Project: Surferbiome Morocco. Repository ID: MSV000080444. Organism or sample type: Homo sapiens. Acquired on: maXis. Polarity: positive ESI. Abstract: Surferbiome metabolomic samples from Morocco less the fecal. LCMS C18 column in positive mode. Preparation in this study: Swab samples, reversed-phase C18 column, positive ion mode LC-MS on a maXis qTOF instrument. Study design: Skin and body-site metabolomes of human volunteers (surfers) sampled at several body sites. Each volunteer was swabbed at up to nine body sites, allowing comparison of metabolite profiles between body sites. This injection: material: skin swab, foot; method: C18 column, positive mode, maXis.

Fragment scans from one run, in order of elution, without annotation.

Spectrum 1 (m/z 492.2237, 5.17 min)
'89.0603': 34.1
'105.0364': 31.4
'110.0324': 12.2
'117.0911': 18.7
'149.0256': 43.3
'149.0605': 58.1
'163.0770': 100.0
'164.0833': 19.9
'193.0506': 13.5
'221.1225': 17.0
'237.0824': 13.2
'239.0833': 14.9
'295.1143': 26.7
'341.1003': 14.8
'369.1373': 14.3
'375.1359': 12.9
'454.3232': 13.2
'490.2973': 13.3

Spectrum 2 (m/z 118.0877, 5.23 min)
'100.9911': 13.1
'101.0650': 16.9
'118.0883': 100.0

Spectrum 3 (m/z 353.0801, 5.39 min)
'97.0294': 12.4
'109.0691': 12.4
'147.1195': 13.3
'155.1118': 13.9
'170.1271': 13.3
'175.1048': 11.8
'193.1223': 16.9
'205.1151': 13.1
'213.9307': 13.7
'219.1461': 12.0
'219.1755': 12.0
'220.1832': 11.4
'262.2861': 11.8
'279.2376': 23.2
'319.1906': 12.0
'335.2445': 11.8
'335.2717': 12.5
'353.0782': 100.0

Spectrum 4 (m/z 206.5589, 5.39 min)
'105.0331': 100.0
'150.1297': 37.0
'152.0914': 27.3
'152.1356': 10.3
'153.0933': 21.2
'161.0069': 11.5
'179.0132': 37.0
'195.0553': 26.7
'196.0477': 60.6
'197.9029': 9.7
'204.0460': 29.7

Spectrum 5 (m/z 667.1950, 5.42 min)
'163.1158': 1.4
'351.1223': 1.7
'353.0810': 100.0
'354.0843': 20.6
'355.0815': 10.1

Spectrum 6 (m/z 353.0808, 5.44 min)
'95.0833': 11.2
'103.0835': 13.9
'104.8509': 11.2
'115.1152': 12.3
'133.0846': 12.3
'149.0717': 11.4
'149.1327': 12.3
'165.0708': 15.7
'171.1376': 11.6
'191.1389': 13.9
'256.1293': 12.1
'279.2278': 18.8
'291.1985': 12.5
'311.0807': 11.8
'319.2694': 11.8
'333.1993': 11.4
'335.2016': 11.4
'353.0817': 100.0

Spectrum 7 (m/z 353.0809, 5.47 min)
'105.0340': 8.5
'128.1524': 8.5
'149.0960': 7.3
'149.1348': 8.6
'189.1130': 7.6
'231.0659': 8.0
'235.0717': 8.9
'277.2148': 7.6
'279.2307': 21.7
'287.0406': 8.2
'289.2203': 9.9
'291.1946': 7.5
'311.0841': 11.4
'318.1794': 7.7
'335.2301': 7.5
'351.0926': 7.4
'351.2123': 10.2
'353.0793': 100.0

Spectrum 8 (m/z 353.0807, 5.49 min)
'133.1050': 9.3
'141.0922': 7.1
'159.1434': 7.6
'177.1295': 8.2
'179.0807': 8.5
'209.1224': 7.5
'211.0956': 7.8
'261.2227': 15.2
'262.2186': 7.7
'279.2310': 7.7
'314.2169': 7.5
'331.1853': 7.5
'335.1704': 7.7
'336.1806': 7.2
'337.2466': 8.1
'351.1707': 7.7
'351.2061': 14.6
'353.0797': 100.0

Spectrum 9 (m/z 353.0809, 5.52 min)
'80.0521': 6.0
'95.0871': 12.3
'105.0373': 9.1
'123.1151': 7.1
'137.0975': 6.6
'152.0843': 6.0
'161.1055': 6.1
'200.0819': 7.1
'240.2815': 7.0
'259.2178': 6.9
'261.2259': 12.7
'263.2375': 6.4
'277.2216': 10.1
'319.1803': 7.0
'335.2013': 7.3
'336.2592': 6.2
'351.1751': 6.2
'353.0802': 100.0

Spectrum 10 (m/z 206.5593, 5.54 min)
'85.1040': 8.8
'105.0354': 100.0
'106.0382': 14.5
'123.0909': 7.3
'135.1171': 10.4
'144.0975': 9.4
'160.9929': 28.1
'161.9899': 8.7
'162.0304': 9.4
'164.0864': 8.5
'176.1747': 10.4
'179.0024': 23.1
'184.0090': 11.5
'195.0511': 56.0
'196.1232': 10.6
'197.0119': 33.8
'203.0679': 9.8
'204.0583': 8.8

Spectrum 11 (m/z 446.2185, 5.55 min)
'86.0987': 25.1
'103.1339': 10.0
'127.0770': 9.5
'130.1224': 8.6
'130.1620': 10.0
'132.1038': 100.0
'133.1085': 12.0
'149.0603': 27.2
'149.0938': 9.3
'155.1070': 8.8
'175.1156': 9.1
'177.0703': 9.6
'201.1475': 12.4
'208.1328': 8.4
'227.0469': 8.7
'423.2738': 9.6
'428.2762': 18.4
'443.3345': 10.3

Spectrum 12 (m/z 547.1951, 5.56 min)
'183.1060': 4.5
'213.1120': 5.5
'217.1061': 4.0
'227.1299': 5.7
'233.0812': 10.0
'234.0886': 4.7
'310.1573': 3.6
'337.1077': 100.0
'338.1097': 17.4
'339.1182': 5.1
'356.1431': 3.8
'357.1980': 3.6
'390.1673': 4.5
'392.2196': 4.3
'447.2672': 3.9
'456.3896': 3.9
'527.3280': 3.6
'545.3115': 4.9

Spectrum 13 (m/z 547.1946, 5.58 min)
'107.0853': 3.5
'227.1305': 4.1
'233.0792': 19.7
'234.0802': 5.5
'279.1576': 6.0
'293.2130': 3.8
'336.9757': 4.0
'337.1057': 100.0
'338.1097': 21.5
'339.1053': 4.8
'389.2485': 3.7
'391.1922': 3.7
'399.2459': 3.5
'511.2964': 3.8
'526.3300': 3.5
'527.3235': 3.9
'529.3234': 5.7
'545.3182': 6.5

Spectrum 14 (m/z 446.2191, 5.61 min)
'99.0449': 10.3
'105.0361': 10.0
'123.1129': 10.3
'127.0724': 20.5
'132.1036': 100.0
'133.0639': 10.3
'137.1325': 12.4
'145.1037': 10.8
'149.0616': 15.9
'163.0755': 10.3
'165.1269': 11.4
'217.1500': 10.2
'229.1845': 13.8
'291.2322': 11.6
'319.1910': 13.2
'411.3121': 12.2
'429.2491': 16.2
'444.3563': 14.1

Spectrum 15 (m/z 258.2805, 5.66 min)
'95.0860': 5.2
'99.0427': 5.6
'109.0668': 4.8
'119.0855': 5.0
'147.0687': 4.7
'165.1290': 4.6
'170.0802': 5.8
'193.1941': 8.2
'203.1898': 6.8
'211.2079': 5.0
'212.2272': 4.5
'221.1902': 5.4
'239.1976': 5.2
'240.2703': 6.4
'241.9694': 4.5
'243.1055': 6.1
'245.1118': 5.7
'258.2810': 100.0

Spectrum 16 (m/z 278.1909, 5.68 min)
'91.0595': 15.0
'105.0379': 13.6
'105.0712': 14.4
'109.1042': 24.1
'117.0699': 13.6
'148.8119': 14.8
'149.0235': 18.7
'149.0490': 15.4
'163.1477': 14.2
'167.0366': 17.8
'191.0880': 15.6
'203.0880': 13.8
'208.0920': 14.2
'218.1108': 18.5
'233.1308': 27.8
'233.2299': 22.3
'267.0493': 19.1
'278.1934': 100.0

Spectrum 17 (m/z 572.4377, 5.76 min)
'133.0874': 22.0
'141.1648': 26.4
'177.1181': 15.9
'227.1269': 16.5
'261.1125': 24.4
'273.2448': 19.8
'313.2752': 63.0
'314.2805': 14.7
'333.6922': 13.0
'337.1060': 100.0
'338.1168': 17.6
'365.1424': 17.0
'553.3409': 14.2
'555.4078': 30.3
'556.2949': 13.6
'556.3310': 15.1
'556.4224': 13.0
'572.4390': 77.6

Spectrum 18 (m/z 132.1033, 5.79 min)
'86.0141': 20.9
'86.0731': 17.0
'86.0995': 25.3
'117.0231': 19.4
'132.1048': 100.0

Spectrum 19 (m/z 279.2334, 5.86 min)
'95.0850': 49.3
'95.1063': 21.0
'99.0843': 21.9
'123.1211': 33.5
'137.1328': 63.5
'191.0903': 51.3
'203.0891': 23.5
'205.1035': 21.9
'207.1154': 22.9
'212.1115': 25.5
'213.0766': 23.2
'223.0755': 53.6
'223.1754': 21.0
'233.1384': 36.8
'260.0597': 21.6
'261.2288': 40.3
'263.2449': 27.1
'279.2303': 100.0

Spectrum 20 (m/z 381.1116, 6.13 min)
'89.0623': 7.0
'92.0548': 8.1
'107.9840': 8.3
'133.0924': 7.0
'139.1111': 8.6
'157.1038': 9.1
'163.0693': 6.6
'170.0598': 7.0
'183.1093': 6.9
'237.1610': 7.7
'259.0705': 7.4
'267.8007': 6.7
'271.1617': 6.6
'335.1829': 11.1
'344.2949': 7.0
'364.3069': 7.0
'367.2151': 8.9
'381.1128': 100.0

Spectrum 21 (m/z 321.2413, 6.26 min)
'102.0605': 5.7
'111.1189': 5.6
'125.0680': 6.3
'133.1026': 5.6
'137.0927': 8.8
'149.1371': 5.5
'151.0992': 5.7
'179.1850': 5.6
'207.1098': 5.4
'221.2285': 6.0
'222.0897': 6.3
'245.2253': 9.9
'262.0029': 6.0
'263.2386': 13.2
'278.1851': 6.4
'281.2492': 13.9
'308.6636': 6.0
'321.2415': 100.0

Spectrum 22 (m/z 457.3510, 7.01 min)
'109.1018': 2.7
'159.1185': 2.3
'175.1013': 2.6
'211.2089': 5.7
'229.2157': 2.7
'230.1605': 2.4
'273.1919': 3.0
'315.1795': 3.6
'351.2009': 4.8
'399.3225': 2.3
'403.2040': 2.3
'438.3459': 3.4
'439.3234': 3.5
'441.3294': 3.9
'455.3323': 3.5
'455.3378': 3.2
'455.3587': 4.2
'457.3519': 100.0

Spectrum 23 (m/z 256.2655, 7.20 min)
'97.0641': 6.4
'107.0853': 5.2
'111.0796': 7.5
'117.0877': 4.2
'121.1118': 4.2
'123.1146': 4.7
'125.0996': 5.7
'141.1277': 4.7
'145.1061': 4.2
'163.0757': 11.1
'164.0813': 5.7
'165.1678': 4.7
'186.1561': 4.8
'195.2083': 6.3
'202.9715': 5.0
'219.2163': 10.6
'237.2235': 11.6
'256.2657': 100.0

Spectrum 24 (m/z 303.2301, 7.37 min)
'83.0915': 37.2
'86.0953': 37.9
'89.0248': 44.8
'111.0860': 33.8
'116.0062': 50.3
'145.0858': 35.2
'175.1156': 45.5
'186.0260': 33.8
'220.8831': 34.5
'220.9097': 50.3
'225.0594': 37.9
'251.0833': 39.3
'255.1629': 46.2
'266.9948': 41.4
'287.1386': 47.6
'298.1764': 48.3
'301.2012': 39.3
'303.2291': 100.0

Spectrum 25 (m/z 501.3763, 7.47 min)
'95.0831': 5.1
'97.0999': 5.0
'126.1039': 6.1
'165.0961': 8.9
'175.1128': 5.3
'203.1304': 5.0
'245.1478': 7.5
'271.1519': 5.6
'365.1685': 5.3
'387.2509': 5.3
'405.3629': 6.6
'449.3606': 5.3
'474.7541': 5.5
'481.4016': 6.9
'482.3541': 5.4
'485.3606': 5.2
'499.3419': 6.2
'501.3773': 100.0

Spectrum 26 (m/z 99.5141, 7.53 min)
'88.0055': 41.7
'88.5116': 11.0
'90.2009': 52.0
'90.5089': 50.4
'90.5278': 53.5
'90.5524': 18.9
'99.5123': 100.0

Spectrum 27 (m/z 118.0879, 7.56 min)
'100.1480': 13.0
'102.9463': 10.8
'118.0877': 100.0

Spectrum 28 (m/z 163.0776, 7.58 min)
'91.8890': 20.9
'92.9535': 37.9
'105.0367': 100.0
'106.0368': 23.6
'135.0594': 18.7
'137.0464': 8.2
'163.0798': 84.6

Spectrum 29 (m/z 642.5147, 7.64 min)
'107.0735': 12.2
'109.1011': 14.1
'133.0873': 25.3
'139.1158': 12.8
'155.0995': 13.8
'157.1237': 16.8
'169.2003': 15.6
'177.1140': 29.6
'177.1663': 13.1
'227.1366': 13.3
'244.1578': 12.9
'255.0675': 12.8
'321.2433': 15.5
'337.1072': 16.2
'415.2508': 32.2
'625.4846': 37.6
'626.4902': 21.6
'642.5172': 100.0

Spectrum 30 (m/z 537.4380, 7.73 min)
'89.0600': 67.6
'99.1200': 47.6
'113.1380': 49.7
'133.0880': 95.2
'177.1147': 96.5
'233.0767': 53.8
'239.1458': 46.9
'265.1756': 46.9
'282.2766': 54.5
'283.2605': 91.0
'300.3029': 57.2
'327.1991': 57.9
'371.1010': 46.9
'414.7570': 50.3
'465.3249': 48.3
'534.3872': 48.3
'535.3477': 100.0
'537.4325': 88.3

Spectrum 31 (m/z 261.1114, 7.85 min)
'137.1324': 10.0
'146.0462': 8.7
'182.1288': 8.2
'184.0924': 7.7
'207.1586': 7.9
'209.1432': 5.4
'212.2710': 3.5
'225.1457': 9.5
'235.1327': 1.0
'237.9944': 3.9
'242.2018': 4.6
'242.9138': 6.2
'245.2274': 6.7
'259.1185': 7.1
'261.1118': 100.0

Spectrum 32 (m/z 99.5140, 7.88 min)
'98.0070': 43.1
'99.5113': 100.0

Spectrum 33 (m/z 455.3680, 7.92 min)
'109.1055': 29.8
'123.1225': 22.9
'127.0747': 22.9
'149.1340': 48.2
'161.1334': 28.6
'187.1536': 22.3
'191.1800': 28.6
'237.1888': 22.9
'259.1635': 27.1
'395.3324': 26.2
'396.3379': 38.0
'411.3355': 21.1
'423.3389': 21.1
'437.3478': 24.4
'439.3611': 20.8
'453.3304': 26.2
'453.3667': 35.2
'455.3685': 100.0

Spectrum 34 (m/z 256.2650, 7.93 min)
'139.1160': 27.1
'157.1139': 23.7
'159.1436': 17.1
'163.0774': 36.5
'163.1482': 18.1
'164.0864': 17.4
'173.1300': 15.9
'187.1719': 14.6
'210.9325': 13.4
'219.0406': 21.5
'219.2083': 13.4
'226.2658': 23.4
'227.8323': 15.9
'232.0432': 12.8
'234.2498': 13.1
'237.2163': 16.5
'239.1306': 15.9
'256.2667': 100.0

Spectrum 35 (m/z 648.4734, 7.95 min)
'99.0829': 3.0
'117.0907': 10.2
'118.0942': 3.3
'137.1086': 3.8
'175.1348': 11.5
'185.0807': 3.3
'195.1517': 2.5
'204.1595': 4.8
'233.1731': 10.1
'262.2021': 7.1
'267.1600': 2.6
'332.2159': 2.9
'337.1061': 100.0
'338.1079': 6.5
'373.1876': 3.3
'465.3396': 2.7
'645.4573': 2.5
'648.4670': 2.8

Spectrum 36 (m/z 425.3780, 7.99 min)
'109.0525': 33.8
'109.1029': 75.3
'127.1171': 34.2
'135.1288': 32.5
'175.1510': 59.7
'186.1396': 37.2
'203.1724': 35.1
'207.1781': 51.1
'247.2021': 33.3
'255.2110': 38.5
'273.2408': 38.5
'302.2712': 33.3
'341.2878': 40.3
'407.3665': 64.1
'408.3772': 39.0
'423.2994': 42.0
'423.3539': 32.5
'425.3727': 100.0

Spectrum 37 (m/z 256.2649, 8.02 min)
'97.1155': 21.3
'101.0629': 19.5
'105.0360': 17.0
'123.0818': 23.4
'139.1204': 22.7
'146.1302': 22.7
'162.1415': 29.8
'163.0801': 18.1
'164.0839': 24.1
'166.1244': 20.6
'179.1418': 19.9
'197.1235': 27.3
'237.2251': 18.8
'238.2475': 20.6
'239.1290': 28.7
'240.1334': 22.3
'251.9120': 19.5
'256.2651': 100.0

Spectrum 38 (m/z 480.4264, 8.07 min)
'89.0582': 21.4
'99.1180': 21.4
'133.0882': 38.7
'157.0987': 25.6
'171.1060': 21.4
'174.1670': 21.7
'177.1096': 36.3
'195.1219': 22.3
'239.1493': 58.1
'269.7232': 36.9
'439.3240': 21.1
'443.3527': 22.0
'445.3724': 25.3
'461.3808': 19.9
'463.3966': 100.0
'464.4023': 56.2
'478.3568': 29.2
'480.4272': 55.7

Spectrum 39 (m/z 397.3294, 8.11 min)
'95.0482': 2.0
'109.1065': 2.0
'142.0856': 2.1
'145.0988': 1.9
'159.1183': 3.6
'165.0910': 2.1
'178.9344': 2.2
'187.0384': 2.1
'199.0792': 2.0
'209.1144': 2.0
'249.2688': 2.2
'275.2819': 2.4
'307.1221': 2.0
'329.3203': 2.1
'369.2176': 2.2
'378.2829': 3.2
'381.3531': 3.2
'397.3307': 100.0

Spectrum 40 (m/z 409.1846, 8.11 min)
'86.9383': 3.9
'111.0795': 3.9
'116.0540': 28.3
'119.0857': 3.7
'130.0700': 4.5
'137.1323': 3.7
'163.1393': 3.8
'172.1177': 100.0
'173.1212': 12.5
'173.1402': 4.2
'174.1119': 8.7
'204.0888': 24.5
'205.0884': 5.8
'206.0978': 3.7
'231.1777': 3.7
'267.2186': 3.9
'307.0490': 4.0
'315.2290': 3.7

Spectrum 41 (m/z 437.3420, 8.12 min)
'133.0873': 15.2
'145.1036': 11.9
'156.0963': 14.0
'209.1230': 10.9
'223.0982': 13.4
'233.1356': 11.1
'241.1973': 11.1
'253.2072': 11.3
'362.0187': 13.6
'379.1959': 12.1
'387.6578': 11.9
'394.3122': 13.0
'419.3848': 23.8
'421.3518': 15.2
'422.3535': 12.1
'425.4311': 12.1
'435.3251': 13.6
'437.3420': 100.0

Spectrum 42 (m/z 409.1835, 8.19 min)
'76.9436': 16.0
'86.1048': 20.7
'107.0687': 20.9
'115.0765': 16.2
'116.0533': 18.7
'117.0918': 16.2
'161.1355': 19.8
'171.8947': 17.9
'171.9364': 26.4
'172.0015': 15.7
'172.1154': 100.0
'173.1557': 18.7
'175.1468': 15.4
'179.1523': 17.9
'200.1940': 16.5
'204.0880': 69.1
'206.0869': 15.1
'388.1860': 17.6

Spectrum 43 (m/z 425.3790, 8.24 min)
'91.0562': 43.6
'145.1515': 44.8
'149.1299': 40.1
'180.9907': 68.0
'189.1658': 77.3
'203.1814': 75.0
'207.1776': 53.5
'218.1997': 55.8
'223.2081': 39.5
'247.2018': 39.0
'295.1255': 51.2
'362.2040': 47.7
'402.2346': 55.2
'407.3715': 40.7
'419.2788': 40.7
'423.2444': 66.8
'423.3616': 41.3
'425.3762': 100.0

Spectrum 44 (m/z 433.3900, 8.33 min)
'85.1032': 83.0
'99.1202': 42.5
'101.0951': 73.2
'102.0648': 49.0
'113.1329': 94.1
'117.0909': 100.0
'121.1031': 47.1
'127.1491': 54.2
'179.1502': 52.9
'183.2124': 73.2
'184.2141': 54.9
'241.2767': 52.3
'242.2581': 58.2
'266.2354': 47.1
'299.3021': 68.6
'311.2962': 41.8
'415.3612': 69.9
'433.3894': 64.7

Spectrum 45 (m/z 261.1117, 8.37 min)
'107.0585': 7.2
'123.1172': 4.0
'163.8877': 5.2
'173.1246': 6.1
'199.1382': 7.3
'200.0593': 5.1
'201.1602': 4.9
'204.1285': 4.9
'205.0810': 6.0
'227.1695': 3.3
'231.1476': 8.2
'233.7448': 7.6
'233.8938': 5.7
'243.1246': 7.0
'243.9590': 6.5
'257.8816': 2.3
'258.9841': 4.3
'261.1117': 100.0

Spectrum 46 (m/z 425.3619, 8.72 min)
'95.0870': 5.3
'97.1038': 5.2
'109.1020': 5.2
'113.0787': 5.2
'167.1046': 5.2
'169.1046': 5.8
'175.1168': 5.2
'175.1548': 5.7
'176.1507': 5.0
'180.9908': 5.4
'203.1441': 6.4
'220.1655': 5.1
'259.2080': 5.1
'273.8294': 5.6
'297.2534': 5.5
'423.2118': 5.2
'423.3484': 9.0
'425.3614': 100.0

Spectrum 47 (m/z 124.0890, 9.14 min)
'97.0648': 2.4
'97.0785': 3.3
'106.0757': 5.3
'122.0741': 4.2
'124.0883': 100.0

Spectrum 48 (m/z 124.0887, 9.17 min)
'80.8723': 6.6
'83.0606': 11.2
'84.9519': 5.1
'124.0887': 100.0

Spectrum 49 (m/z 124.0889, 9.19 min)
'105.9529': 5.2
'106.0739': 6.8
'116.9760': 6.3
'124.0902': 100.0

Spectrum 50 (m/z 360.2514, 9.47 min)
'74.9627': 6.9
'95.1075': 5.0
'105.0559': 17.6
'108.0959': 5.8
'116.0779': 7.0
'127.1351': 6.0
'154.1186': 7.2
'163.1090': 100.0
'164.0367': 6.0
'164.1111': 22.3
'165.1208': 5.3
'195.0378': 6.3
'247.0749': 4.9
'286.2751': 4.7
'297.2633': 7.0
'341.3066': 7.0
'358.2640': 5.1
'358.3651': 5.4

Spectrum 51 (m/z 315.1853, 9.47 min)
'90.0712': 6.5
'105.0555': 16.0
'106.0614': 6.0
'107.0835': 7.0
'108.9181': 8.1
'127.1351': 7.9
'149.0899': 100.0
'149.1190': 9.7
'150.0937': 16.4
'159.1443': 7.0
'170.1136': 7.2
'208.8993': 7.5
'256.1469': 5.6
'265.0587': 6.9
'269.9162': 8.4
'271.9254': 7.9
'275.9494': 7.8
'279.1687': 6.9

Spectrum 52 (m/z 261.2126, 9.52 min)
'82.8680': 5.6
'184.9572': 4.2
'185.2385': 5.4
'225.2411': 4.3
'227.2477': 5.2
'258.7764': 1.7
'261.2124': 100.0

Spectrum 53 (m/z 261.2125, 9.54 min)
'78.0218': 9.3
'91.0110': 7.1
'116.1129': 9.9
'127.1235': 8.1
'143.0687': 7.6
'169.8039': 6.0
'195.0333': 9.7
'197.1744': 5.7
'216.2061': 6.7
'259.3111': 4.4
'261.2122': 100.0

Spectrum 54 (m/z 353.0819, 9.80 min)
'125.9482': 32.1
'151.1009': 30.5
'173.1566': 24.0
'194.0884': 17.5
'202.0274': 19.9
'234.1196': 24.4
'258.2498': 17.9
'285.0850': 17.9
'290.0232': 17.5
'292.9792': 21.1
'297.0627': 21.9
'311.2267': 19.9
'317.1744': 19.1
'347.9796': 27.2
'351.1718': 19.5
'351.2166': 100.0
'351.2727': 28.5
'353.0775': 54.1

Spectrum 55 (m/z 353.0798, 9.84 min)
'163.0820': 19.4
'209.9806': 16.0
'218.9227': 20.9
'229.2324': 25.9
'237.1120': 19.0
'285.0671': 17.5
'298.7393': 17.9
'304.3138': 16.0
'307.1570': 16.3
'311.1729': 18.6
'313.1819': 25.1
'318.1014': 19.8
'333.1660': 19.4
'333.2000': 21.7
'351.1112': 24.7
'351.1565': 16.3
'351.2154': 100.0
'353.0786': 26.6

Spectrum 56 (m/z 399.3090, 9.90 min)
'184.8919': 9.8
'190.9768': 8.1
'205.0785': 11.6
'216.2664': 9.4
'233.0740': 8.8
'261.1130': 8.3
'300.9565': 11.8
'307.1714': 10.0
'326.2043': 11.8
'337.1039': 9.0
'357.1418': 7.7
'379.3166': 8.6
'380.3200': 8.6
'382.9606': 12.6
'388.3007': 13.0
'397.2591': 7.5
'397.3225': 10.4
'399.3099': 100.0

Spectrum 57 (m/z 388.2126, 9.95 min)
'76.8933': 51.2
'110.0786': 87.2
'163.0829': 61.6
'164.0917': 100.0
'185.8935': 55.8
'191.0291': 47.7
'218.9232': 62.8
'239.1494': 54.7
'254.9284': 58.2
'279.1948': 60.5
'292.1527': 51.2
'299.8474': 48.8
'319.0140': 61.6
'329.1732': 79.1
'360.9161': 76.8
'371.2283': 89.6
'386.1887': 45.3
'386.2993': 68.6

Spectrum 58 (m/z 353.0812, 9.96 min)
'96.0863': 13.2
'107.9679': 10.6
'111.1219': 18.1
'116.1415': 10.4
'130.1613': 18.1
'188.9280': 10.8
'206.9535': 14.4
'227.1734': 10.8
'230.1430': 36.7
'231.1495': 15.1
'232.8288': 11.5
'268.2313': 14.1
'282.1993': 17.2
'329.1668': 11.1
'330.8782': 10.8
'334.3113': 11.8
'351.2188': 22.4
'353.0806': 100.0

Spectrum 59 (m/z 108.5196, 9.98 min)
'77.8726': 12.8
'78.0005': 28.0
'81.9393': 9.7
'82.9975': 10.5
'86.0077': 44.1
'86.9238': 7.2
'87.0061': 100.0
'88.0636': 6.3
'88.8675': 6.3
'89.9408': 5.9
'89.9634': 8.9
'90.9484': 10.1
'96.0098': 51.4
'98.0141': 71.3
'99.9482': 21.4
'100.0149': 9.4
'105.1179': 6.5
'106.0145': 8.4

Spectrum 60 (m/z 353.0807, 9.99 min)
'98.9008': 23.5
'109.1026': 22.5
'118.9690': 20.6
'124.0868': 19.3
'204.9393': 20.3
'232.9317': 24.2
'248.9045': 22.9
'267.0570': 21.2
'267.7950': 18.6
'281.9386': 24.8
'306.9036': 21.2
'311.0687': 19.3
'322.3543': 23.9
'330.0937': 24.8
'330.1804': 19.9
'351.1873': 22.5
'351.2143': 30.1
'353.0804': 100.0

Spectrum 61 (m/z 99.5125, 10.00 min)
'74.9355': 2.5
'77.9984': 14.8
'78.9989': 2.5
'79.0160': 3.4
'82.9960': 6.1
'84.9963': 2.0
'87.0042': 100.0
'88.0045': 5.3
'89.0025': 7.0
'90.0069': 3.4
'90.9480': 4.3
'96.0100': 23.2
'97.0096': 20.6
'98.0082': 6.0
